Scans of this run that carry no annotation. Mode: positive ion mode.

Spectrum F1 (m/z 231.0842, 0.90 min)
strong (>30%): 231.084
weak (<5%): 83.049 84.081 86.060 86.097 98.060 100.076 109.065 109.101 110.060 111.044 112.076 112.087 114.055 116.071 128.071 132.066 134.060 140.071 154.086 160.076 169.098 171.077 187.086 199.057 199.106 213.103 213.125

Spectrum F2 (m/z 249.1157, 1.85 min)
strong (>30%): 127.076
weak (<5%): 181.105 231.114 231.150

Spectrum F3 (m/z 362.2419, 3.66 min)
strong (>30%): 81.070 83.049 93.070 95.049 97.065 99.044 107.086 119.086 125.060 135.081 137.060 161.096 165.091 203.106 235.096 263.092 263.128 281.102 281.138 291.122 309.096 309.133 327.105 327.146 344.153 344.188 345.149
medium (5-30%): 249.113

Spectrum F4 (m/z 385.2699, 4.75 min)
strong (>30%): 350.130 350.167 368.137 385.270
medium (5-30%): 81.070 93.070 99.044 107.086 121.101 131.085 149.096 161.096 166.123 184.133 202.144 286.151 303.123 303.160 304.126 304.162 321.134 322.135 322.171 332.120 332.157 367.131 367.259 368.184

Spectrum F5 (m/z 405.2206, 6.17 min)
strong (>30%): 91.054 93.070 95.049 95.086 100.100 105.070 107.086 109.065 119.086 123.081 131.086 135.081 145.101 157.101 159.081 169.102 209.133 240.174 267.139 295.169 323.165 327.160 341.176 359.186 369.170 387.142 387.183 388.185

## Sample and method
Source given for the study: Ocean Environmental Samples
MS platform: Q Exactive
This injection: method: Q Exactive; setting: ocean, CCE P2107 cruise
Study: 220420 CCEP2107JA EnvMetabOrbi
Repository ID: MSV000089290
